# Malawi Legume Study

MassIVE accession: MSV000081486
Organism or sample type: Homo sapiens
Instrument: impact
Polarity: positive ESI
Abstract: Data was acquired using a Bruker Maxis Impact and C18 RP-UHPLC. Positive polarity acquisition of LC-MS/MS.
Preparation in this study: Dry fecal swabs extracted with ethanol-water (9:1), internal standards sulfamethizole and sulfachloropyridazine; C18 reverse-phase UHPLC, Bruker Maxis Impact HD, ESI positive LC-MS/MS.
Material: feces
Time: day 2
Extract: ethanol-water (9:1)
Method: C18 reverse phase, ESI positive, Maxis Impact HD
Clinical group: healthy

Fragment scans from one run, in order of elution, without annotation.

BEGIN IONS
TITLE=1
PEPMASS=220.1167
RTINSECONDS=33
85.068 5
86.096 13
90.057 64
98.026 4
116.032 9
124.076 14
125.079 5
130.062 5
132.103 30
132.127 5
173.126 22
175.084 7
184.097 6
185.096 6
192.127 4
202.105 22
203.105 4
220.115 100
END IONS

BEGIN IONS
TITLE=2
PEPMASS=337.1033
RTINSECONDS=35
84.082 6
109.032 10
121.030 6
144.102 6
156.064 8
197.061 7
201.132 6
239.091 11
246.914 6
259.042 6
274.115 9
299.194 9
313.217 8
323.868 6
330.925 7
331.214 10
335.222 11
337.104 100
END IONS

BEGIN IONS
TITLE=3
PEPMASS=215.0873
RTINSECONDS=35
113.967 9
114.051 8
116.070 52
116.933 10
122.063 8
125.989 8
140.105 8
154.049 8
158.081 13
162.993 12
168.107 38
169.037 8
172.975 9
187.139 9
193.035 8
197.097 11
203.780 14
215.088 100
END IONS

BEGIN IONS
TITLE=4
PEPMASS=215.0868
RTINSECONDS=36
116.070 17
132.102 9
138.054 9
140.115 9
142.983 9
143.057 8
149.014 8
156.969 8
158.081 8
168.101 12
187.139 7
190.994 9
192.077 11
193.031 8
196.037 10
196.091 7
203.938 9
215.087 100
END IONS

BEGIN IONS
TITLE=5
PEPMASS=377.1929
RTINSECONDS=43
75.047 9
86.091 10
114.092 13
191.060 9
196.059 9
198.112 12
216.120 63
217.129 9
245.103 11
293.142 35
311.962 9
327.132 9
331.216 11
341.169 100
342.166 11
350.985 11
359.176 33
377.192 28
END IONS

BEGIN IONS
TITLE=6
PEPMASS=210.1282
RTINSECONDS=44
83.096 75
85.041 45
97.101 52
107.073 50
112.043 73
128.023 73
142.987 59
153.132 100
158.122 73
186.963 48
188.922 52
193.127 66
194.116 45
210.126 61
END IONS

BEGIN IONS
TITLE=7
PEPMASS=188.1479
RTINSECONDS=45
76.930 11
86.098 28
102.973 8
116.997 7
118.944 6
124.059 11
128.107 31
128.946 6
129.970 9
134.045 8
145.132 100
146.138 10
163.936 5
170.084 9
171.022 7
181.950 21
188.148 13
END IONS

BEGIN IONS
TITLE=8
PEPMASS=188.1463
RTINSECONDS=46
86.098 57
100.993 9
108.034 8
123.943 8
125.095 8
128.106 58
131.119 8
137.059 9
140.993 9
145.134 100
146.960 12
146.997 15
150.102 12
163.040 10
163.937 18
170.063 14
177.019 9
179.059 9
END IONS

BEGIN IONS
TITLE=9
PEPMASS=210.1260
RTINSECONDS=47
75.051 59
82.030 36
84.960 47
117.058 31
129.104 40
147.988 34
149.006 29
152.943 34
166.067 60
173.007 38
183.785 31
192.941 36
193.211 52
194.985 100
201.003 40
203.031 40
END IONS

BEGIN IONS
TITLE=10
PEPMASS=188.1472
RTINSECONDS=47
86.099 26
88.052 6
119.949 7
128.108 52
128.939 7
145.045 6
145.134 100
146.139 7
147.005 9
159.967 6
163.939 6
163.964 12
164.962 5
169.125 5
170.060 9
173.090 9
181.000 7
181.948 10
END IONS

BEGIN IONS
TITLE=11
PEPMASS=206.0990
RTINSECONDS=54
115.056 3
118.065 8
130.063 4
132.081 7
143.070 2
144.081 17
145.077 3
146.059 41
147.063 5
159.092 7
160.093 2
170.058 6
188.029 3
188.070 100
189.075 17
END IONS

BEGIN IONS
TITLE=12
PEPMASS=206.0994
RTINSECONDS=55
115.054 3
118.064 9
132.079 6
142.064 3
143.072 4
144.081 10
146.060 46
147.064 4
159.090 6
170.058 8
188.069 100
189.074 12
END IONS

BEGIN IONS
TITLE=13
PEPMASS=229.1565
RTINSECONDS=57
86.099 77
114.974 10
116.071 100
132.107 15
139.003 5
145.933 6
163.003 4
164.990 6
177.996 4
181.953 5
183.015 5
185.166 6
186.045 6
186.951 12
204.963 9
205.005 5
206.041 5
225.096 6
END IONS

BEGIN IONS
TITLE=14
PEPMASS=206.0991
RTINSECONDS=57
115.054 3
118.065 17
132.081 4
143.072 4
144.081 8
146.059 38
147.063 4
159.092 10
170.061 5
188.069 100
189.072 11
END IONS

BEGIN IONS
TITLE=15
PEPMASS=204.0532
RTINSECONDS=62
97.992 5
115.046 4
116.991 3
117.062 6
118.064 29
124.063 3
130.066 6
132.081 13
142.064 4
144.080 15
146.060 32
159.095 3
170.059 6
180.999 5
188.034 7
188.070 100
189.072 12
199.010 4
END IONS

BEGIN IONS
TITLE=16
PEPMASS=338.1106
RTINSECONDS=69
116.074 37
118.084 47
130.064 69
140.062 44
164.068 35
174.018 39
182.081 45
188.073 100
201.009 63
213.068 39
215.022 44
229.092 39
276.896 34
281.918 48
292.981 40
298.861 45
322.129 77
334.862 37
END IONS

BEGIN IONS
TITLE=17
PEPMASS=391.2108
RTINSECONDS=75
128.074 13
143.056 11
196.098 11
216.129 15
226.950 11
230.139 69
231.139 13
248.143 15
307.164 30
308.168 13
309.180 18
333.162 12
355.150 13
355.185 100
366.203 12
373.198 50
374.203 17
375.217 17
END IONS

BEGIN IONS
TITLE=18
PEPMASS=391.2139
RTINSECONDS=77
86.098 15
140.105 15
169.070 10
194.942 10
212.129 20
213.130 13
229.154 28
230.137 100
231.139 18
242.098 10
307.163 25
308.172 13
309.187 17
317.146 11
355.187 55
356.190 20
373.195 23
375.215 13
END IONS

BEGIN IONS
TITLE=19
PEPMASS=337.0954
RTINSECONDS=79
84.046 41
155.079 52
193.991 57
222.126 41
246.983 67
253.091 55
267.044 36
277.905 40
287.125 48
300.893 38
305.924 38
309.985 52
311.183 43
314.059 48
316.994 53
330.145 100
331.232 36
333.898 57
END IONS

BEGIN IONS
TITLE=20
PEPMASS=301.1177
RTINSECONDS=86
81.079 8
109.099 10
127.140 9
139.087 9
158.997 12
162.004 8
181.029 9
183.014 7
201.167 8
222.973 9
227.030 9
244.059 9
249.024 7
250.939 10
253.143 7
272.029 8
276.948 10
301.116 100
END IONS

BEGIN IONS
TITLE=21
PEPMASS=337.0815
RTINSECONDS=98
86.095 56
97.105 67
158.994 58
173.071 48
200.043 77
215.072 54
226.042 67
232.909 46
238.975 48
254.017 60
266.069 77
282.020 50
292.910 54
294.955 60
296.949 100
304.221 60
318.991 52
333.889 50
END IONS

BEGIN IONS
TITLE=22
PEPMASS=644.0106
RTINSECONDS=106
140.067 11
240.140 9
244.093 9
298.183 12
325.240 18
412.976 9
439.539 11
482.360 12
491.548 11
501.669 13
521.196 9
521.441 9
523.736 8
585.576 10
619.394 15
621.463 10
622.035 10
644.008 100
END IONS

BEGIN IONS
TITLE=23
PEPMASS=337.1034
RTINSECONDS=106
87.102 7
165.986 8
184.031 6
213.000 10
216.015 7
216.914 8
233.034 6
237.122 6
243.725 6
244.159 6
244.918 6
262.951 8
281.939 7
300.929 8
311.926 8
323.153 6
324.868 11
337.100 100
END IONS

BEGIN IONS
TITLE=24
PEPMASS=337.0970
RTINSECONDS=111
89.064 33
120.080 46
177.009 32
187.084 34
190.901 29
194.120 29
208.135 38
211.077 47
219.145 53
225.057 36
244.926 36
247.144 100
257.090 36
278.050 39
291.907 39
312.660 36
331.207 64
334.942 36
END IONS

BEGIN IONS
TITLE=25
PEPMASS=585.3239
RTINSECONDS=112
144.121 11
171.076 10
171.110 14
217.118 23
218.119 14
228.135 11
254.143 11
254.775 13
307.975 11
314.170 79
315.176 39
415.214 16
503.382 15
523.298 11
534.502 12
534.879 15
535.064 11
585.318 100
END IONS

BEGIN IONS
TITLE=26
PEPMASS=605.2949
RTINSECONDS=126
186.056 18
201.118 15
204.084 14
234.994 12
334.011 14
357.175 11
359.215 10
360.256 14
360.785 10
487.269 14
487.388 10
501.877 10
506.070 14
508.940 11
552.330 10
589.275 12
602.763 19
605.296 100
END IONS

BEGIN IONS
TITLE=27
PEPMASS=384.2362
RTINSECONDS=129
86.099 100
147.113 15
156.072 11
157.135 19
173.126 15
185.130 18
201.123 20
304.897 11
305.981 14
307.114 11
321.924 13
322.713 12
328.179 14
335.756 12
341.217 26
344.898 14
382.198 11
384.235 35
END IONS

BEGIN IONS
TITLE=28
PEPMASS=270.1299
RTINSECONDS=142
86.100 3
101.068 3
137.132 4
150.089 3
156.011 24
157.013 4
177.010 5
177.040 4
194.116 3
195.059 5
211.105 4
223.048 4
239.076 3
244.970 4
249.018 4
254.166 4
263.932 3
270.128 100
END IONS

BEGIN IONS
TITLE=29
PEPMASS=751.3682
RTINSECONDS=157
126.053 15
138.054 48
139.058 15
144.064 15
168.066 45
199.181 9
204.084 41
210.128 9
228.121 11
294.096 9
366.138 100
367.139 36
375.155 11
520.359 9
545.294 19
670.336 23
712.707 9
751.358 16
END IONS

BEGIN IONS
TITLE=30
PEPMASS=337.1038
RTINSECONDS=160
86.097 13
127.037 4
128.039 5
140.971 6
166.092 4
178.088 7
182.081 5
187.153 5
211.066 4
226.117 5
243.131 5
253.936 5
271.021 5
275.210 4
297.083 6
305.812 5
331.212 9
337.102 100
END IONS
